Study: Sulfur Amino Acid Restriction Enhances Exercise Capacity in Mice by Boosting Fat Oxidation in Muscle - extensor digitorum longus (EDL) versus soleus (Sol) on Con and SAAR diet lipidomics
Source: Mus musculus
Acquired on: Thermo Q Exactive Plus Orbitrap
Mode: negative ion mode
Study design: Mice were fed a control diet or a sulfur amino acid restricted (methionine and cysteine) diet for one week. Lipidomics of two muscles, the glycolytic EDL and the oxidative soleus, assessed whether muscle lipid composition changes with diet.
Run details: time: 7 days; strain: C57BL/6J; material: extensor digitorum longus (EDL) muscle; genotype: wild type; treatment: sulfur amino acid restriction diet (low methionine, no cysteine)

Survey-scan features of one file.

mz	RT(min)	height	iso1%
864.671	16.72	6.0e5	58
760.285	16.72	1.6e5	-
830.608	16.72	1.5e5	-
829.697	16.72	1.1e5	-
768.671	16.72	1.1e5	-
625.614	16.72	1.0e5	-
735.697	16.75	3.3e5	65
611.563	16.75	1.4e5	-
668.579	16.75	1.3e5	-
887.724	16.77	4.9e5	-
738.662	16.77	3.0e5	-
695.596	16.77	1.7e5	-
699.605	16.79	9.5e5	-
565.521	16.79	6.6e5	-
595.579	16.82	5.8e5	39
687.191	16.82	5.2e5	33
900.716	16.82	4.4e5	60
712.648	16.82	3.4e5	34
800.618	16.82	3.2e5	46
876.670	16.82	2.3e5	-
765.198	16.82	2.2e5	52
758.959	16.82	2.0e5	51
742.665	16.82	1.5e5	-
477.267	16.82	1.3e5	-
668.622	16.82	1.2e5	-
743.152	16.82	1.0e5	-
775.754	16.82	9.8e4	-
731.729	16.84	1.9e5	51
826.635	16.84	1.7e5	51
742.983	16.84	1.1e5	-
459.327	16.86	5.1e5	-
638.610	16.86	4.0e5	-
537.489	16.86	3.3e5	41
592.568	16.86	1.5e5	-
894.669	16.86	1.4e5	-
847.813	16.86	1.3e5	-
760.275	16.86	1.0e5	-
848.677	16.89	3.4e5	51
611.527	16.89	2.8e5	39
961.736	16.89	1.8e5	63
893.664	16.89	1.5e5	-
833.797	16.89	1.0e5	66
585.469	16.89	9.9e4	-
928.702	16.91	2.8e5	69
758.649	16.91	1.2e5	-
766.627	16.91	1.1e5	-
780.583	16.93	2.3e5	80
904.869	16.93	1.2e5	-
509.494	16.93	1.0e5	-
521.531	16.96	4.9e5	38
652.589	16.96	1.8e5	-
876.843	16.96	1.6e5	-
601.521	16.96	1.1e5	-
806.598	16.98	5.0e5	59
449.437	16.98	3.0e5	31
902.856	16.98	2.8e5	50
891.692	16.98	2.7e5	61
631.508	16.98	2.5e5	52
884.720	16.98	2.4e5	55
749.589	16.98	1.8e5	62
930.888	16.98	1.8e5	62
699.560	16.98	1.8e5	57
860.675	16.98	1.4e5	-
549.562	17.00	9.7e5	40
529.463	17.00	8.6e5	39
637.542	17.00	2.9e5	57
639.632	17.00	2.3e5	-
916.701	17.00	1.8e5	-
580.568	17.00	1.7e5	-
941.711	17.00	1.5e5	57
852.769	17.00	1.3e5	-
815.786	17.00	1.1e5	-
789.770	17.03	4.0e5	59
735.398	17.03	1.6e5	53
987.750	17.03	1.3e5	58
703.592	17.03	1.2e5	-
747.981	17.03	1.1e5	-
664.626	17.03	1.1e5	-
804.450	17.07	1.0e6	42
760.303	17.07	1.8e5	-
708.671	17.07	1.5e5	-
657.525	17.07	1.3e5	50
559.453	17.10	3.1e5	48
829.801	17.10	2.6e5	56
752.677	17.10	2.5e5	44
690.643	17.10	1.7e5	-
890.685	17.10	1.7e5	-
747.479	17.10	1.3e5	-
901.742	17.10	1.1e5	-
917.708	17.12	6.3e5	67
573.469	17.12	5.7e5	47
914.731	17.12	2.4e5	65
731.584	17.12	2.2e5	62
711.559	17.14	8.1e5	47
726.664	17.14	5.5e5	47
575.578	17.14	2.7e5	42
683.639	17.14	2.4e5	-
729.713	17.14	1.9e5	-
577.557	17.14	1.6e5	-
723.982	17.14	1.1e5	-
784.625	17.14	1.1e5	-
702.618	17.17	1.4e5	-
803.786	17.17	1.3e5	-
201.802	17.17	1.1e5	-
738.663	17.19	4.6e5	-
707.586	17.19	3.2e5	46
653.469	17.19	2.1e5	58
967.721	17.19	1.4e5	85
527.447	17.19	1.2e5	-
967.881	17.19	1.1e5	-
990.628	17.21	1.8e5	53
713.669	17.21	1.1e5	-
697.611	17.24	9.7e5	46
634.614	17.24	9.2e5	43
770.364	17.24	8.3e5	39
679.637	17.24	4.3e5	38
894.371	17.24	1.5e5	-
551.338	17.24	1.3e5	-
890.859	17.24	1.2e5	-
825.636	17.24	1.1e5	-
583.568	17.24	9.8e4	-
822.757	17.26	1.8e5	46
758.962	17.26	1.6e5	-
615.551	17.26	1.6e5	-
859.850	17.26	9.8e4	-
720.653	17.28	5.4e5	50
591.572	17.28	1.7e5	46
963.749	17.28	1.3e5	68
943.725	17.31	9.1e5	65
906.672	17.31	2.3e5	70
681.678	17.31	1.9e5	54
919.680	17.31	1.8e5	73
597.583	17.31	1.6e5	49
713.575	17.31	1.5e5	-
353.343	17.31	1.0e5	-
933.689	17.31	1.0e5	-
745.744	17.33	1.4e5	51
718.316	17.33	1.3e5	-
893.709	17.35	2.5e5	62
589.593	17.35	1.2e5	-
463.453	17.35	1.1e5	-
863.595	17.35	1.0e5	-
809.610	17.38	3.8e5	62
827.621	17.38	2.6e5	-
697.563	17.38	1.7e5	59
989.765	17.38	1.2e5	61
585.439	17.38	1.1e5	-
828.651	17.40	6.7e5	55
887.643	17.40	2.1e5	55
460.330	17.40	1.9e5	-
773.776	17.40	1.2e5	-
303.233	17.40	9.9e4	-
696.652	17.42	3.0e5	48
724.487	17.42	2.5e5	76
757.647	17.42	1.5e5	-
911.820	17.42	1.2e5	-
744.286	17.42	1.2e5	48
761.300	17.42	1.2e5	-
969.740	17.45	8.4e5	68
772.666	17.45	5.1e5	35
757.611	17.45	4.8e5	-
748.989	17.45	1.4e5	-
770.690	17.45	1.4e5	-
783.699	17.45	1.3e5	-
751.693	17.45	1.3e5	-
666.641	17.47	4.8e5	38
565.521	17.47	3.1e5	30
945.695	17.47	2.3e5	76
752.676	17.47	1.7e5	44
741.616	17.49	9.4e5	-
761.288	17.49	1.1e5	-
771.662	17.52	9.3e5	-
577.594	17.52	8.4e5	45
895.681	17.52	2.4e5	62
729.616	17.52	2.2e5	-
639.557	17.52	2.0e5	62
808.613	17.52	1.8e5	-
735.399	17.52	1.4e5	-
787.658	17.54	5.4e5	-
692.658	17.54	4.4e5	43
476.339	17.54	1.1e5	-
790.615	17.54	1.1e5	-
707.668	17.56	3.6e5	-
831.817	17.56	3.5e5	61
758.969	17.56	2.2e5	50
734.670	17.56	1.8e5	-
811.622	17.56	1.3e5	-
605.589	17.56	1.2e5	-
742.997	17.56	1.1e5	-
762.635	17.59	1.0e6	-
659.539	17.59	2.1e5	-
894.815	17.59	1.2e5	-
742.981	17.59	1.2e5	-
563.578	17.61	3.4e5	46
871.849	17.61	2.0e5	56
921.696	17.63	6.4e5	63
822.642	17.63	3.3e5	-
725.493	17.63	2.2e5	74
477.468	17.66	4.1e5	35
725.671	17.66	3.7e5	-
709.601	17.66	1.1e5	-
845.833	17.66	1.0e5	-
784.703	17.66	1.0e5	-
741.664	17.68	7.9e5	-
832.481	17.68	7.6e5	44
758.954	17.68	2.3e5	-
924.700	17.68	1.6e5	-
780.709	17.68	1.5e5	-
654.610	17.68	9.8e4	-
711.672	17.70	4.4e5	27
754.695	17.70	3.8e5	34
696.634	17.70	1.7e5	-
737.496	17.70	1.4e5	64
592.613	17.73	2.6e5	-
749.494	17.73	9.8e4	-
864.805	17.75	2.7e5	54
680.661	17.75	1.9e5	-
801.807	17.77	6.9e5	59
947.711	17.77	6.6e5	90
974.727	17.77	3.0e5	73
837.785	17.77	1.7e5	-
617.625	17.77	1.6e5	55
929.745	17.77	1.1e5	-
726.563	17.80	2.7e5	42
758.971	17.80	1.9e5	-
798.395	17.82	4.7e5	46
922.401	17.82	1.5e5	56
662.643	17.82	1.1e5	-
283.119	17.82	1.0e5	-
773.776	17.84	1.2e5	-
859.849	17.84	1.0e5	-
708.674	17.87	1.8e5	-
958.747	17.87	1.5e5	90
787.791	17.87	1.3e5	-
921.740	17.89	7.5e5	63
795.630	17.89	3.7e5	59
897.697	17.89	2.0e5	54
619.604	17.89	1.0e5	-
695.658	17.94	1.1e5	-
923.711	17.96	5.8e5	79
798.721	17.96	1.5e5	50
491.484	17.96	1.3e5	-
811.734	17.96	1.1e5	-
639.631	17.98	2.4e5	49
768.712	17.98	2.0e5	40
725.690	17.98	2.0e5	-
780.596	17.98	1.8e5	-
684.601	17.98	1.2e5	-
694.674	18.01	4.1e5	28
873.865	18.01	2.2e5	83
591.609	18.03	6.3e5	-
657.597	18.03	1.8e5	-
758.943	18.03	1.6e5	-
931.761	18.03	1.2e5	-
681.642	18.03	1.1e5	-
736.683	18.05	8.8e5	55
913.896	18.05	1.5e5	72
939.850	18.05	1.5e5	69
878.503	18.05	1.0e5	-
619.641	18.08	7.3e5	49
949.727	18.08	6.7e5	94
976.743	18.08	3.0e5	72
788.662	18.08	2.9e5	28
760.278	18.08	1.5e5	-
703.592	18.08	1.1e5	-
742.987	18.08	1.0e5	-
606.628	18.10	1.4e5	-
711.617	18.10	1.0e5	-
957.777	18.12	1.2e5	-
633.620	18.12	1.1e5	-
760.308	18.15	1.9e5	-
748.989	18.17	1.1e5	-
808.742	18.17	1.0e5	-
860.513	18.19	4.6e5	52
605.625	18.19	2.7e5	-
981.859	18.19	2.7e5	82
738.504	18.19	9.9e4	-
738.699	18.22	5.5e5	-
782.725	18.22	3.2e5	52
998.768	18.22	2.1e5	-
950.774	18.22	2.1e5	-
723.480	18.22	1.8e5	79
926.731	18.22	1.2e5	66
343.177	18.22	1.1e5	-
747.480	18.22	1.1e5	91
697.535	18.24	4.8e5	46
843.855	18.24	4.6e5	65
965.761	18.24	3.8e5	68
906.852	18.24	3.0e5	61
505.499	18.24	2.8e5	39
879.833	18.24	2.0e5	-
749.617	18.24	1.2e5	-
825.630	18.24	1.0e5	-
724.487	18.26	2.3e5	86
952.747	18.26	1.7e5	70
749.494	18.26	1.0e5	-
717.574	18.26	1.0e5	-
997.764	18.29	3.8e5	-
682.638	18.29	1.6e5	-
981.771	18.29	1.4e5	-
993.789	18.29	1.3e5	77
250.055	18.29	1.2e5	-
933.774	18.29	1.1e5	-
213.113	18.29	9.8e4	-
277.145	18.29	9.8e4	-
625.450	18.31	2.4e5	-
659.672	18.31	1.2e5	-
826.426	18.33	5.3e5	40
950.434	18.33	1.6e5	-
655.617	18.33	1.2e5	-
766.615	18.33	1.1e5	-
750.701	18.33	1.0e5	-
633.657	18.36	4.3e5	-
976.790	18.36	2.1e5	90
626.453	18.38	9.8e4	-
915.912	18.42	2.2e5	74
796.741	18.42	1.7e5	-
667.662	18.42	1.6e5	-
752.718	18.45	1.7e5	-
653.645	18.47	9.8e4	-
681.678	18.50	2.4e5	55
989.923	18.50	1.4e5	-
668.665	18.50	1.0e5	-
590.286	18.52	2.0e5	-
764.714	18.52	1.7e5	-
742.666	18.52	1.3e5	-
635.563	18.54	1.0e5	-
298.943	18.54	9.9e4	-
840.534	18.56	1.1e5	-
760.314	18.59	1.0e5	-
661.688	18.61	5.1e5	-
639.465	18.61	3.5e5	58
829.591	18.61	1.4e5	-
699.646	18.61	1.1e5	-
860.772	18.61	9.9e4	-
737.704	18.63	1.2e5	-
948.900	18.63	1.0e5	-
885.902	18.66	4.3e5	61
888.543	18.66	2.9e5	47
634.660	18.66	2.6e5	-
760.278	18.66	1.3e5	-
921.879	18.66	1.2e5	-
647.672	18.68	3.0e5	50
766.731	18.68	2.7e5	54
810.757	18.68	2.5e5	54
684.600	18.70	1.2e5	-
461.312	18.70	1.1e5	-
760.301	18.73	1.6e5	-
939.850	18.73	1.0e5	60
507.515	18.75	1.0e6	37
725.564	18.75	5.7e5	51
662.691	18.77	3.0e5	29
778.731	18.77	1.0e5	-
881.475	18.80	8.8e5	57
854.457	18.80	3.7e5	49
795.592	18.80	2.0e5	-
533.530	18.80	1.4e5	-
978.465	18.80	1.4e5	-
717.574	18.80	1.1e5	-
957.959	18.82	1.9e5	76
819.651	18.82	1.6e5	-
791.637	18.84	1.0e5	-
862.788	18.87	5.2e5	62
739.521	18.87	1.8e5	54
996.791	18.87	1.4e5	-
383.144	18.87	1.2e5	-
454.209	18.87	1.1e5	-
862.594	18.87	1.0e5	-
524.234	18.87	1.0e5	-
653.481	18.89	4.1e5	44
780.747	18.89	1.4e5	-
824.773	18.89	1.2e5	-
523.537	18.89	9.9e4	-
778.594	18.91	4.5e5	-
781.586	18.91	1.2e5	-
693.554	18.91	1.2e5	-
734.571	18.91	1.2e5	-
697.665	18.91	1.2e5	-
766.614	18.91	1.1e5	-
999.770	18.91	1.0e5	-
298.943	18.91	9.9e4	-
397.332	18.91	9.9e4	-
709.709	18.94	2.1e5	45
995.788	18.94	2.1e5	-
888.804	18.94	1.4e5	66
729.678	18.94	1.2e5	-
991.813	18.94	1.1e5	-
857.594	18.94	1.0e5	-
438.177	18.94	1.0e5	-
723.724	18.96	2.9e5	-
761.932	18.96	1.1e5	-
792.746	18.96	1.0e5	-
796.594	19.01	1.0e5	-
927.947	19.03	2.2e5	88
741.692	19.03	1.3e5	-
990.945	19.03	1.2e5	-
369.128	19.05	1.6e5	-
859.659	19.05	1.3e5	-
693.532	19.08	9.2e5	54
838.789	19.08	1.4e5	-
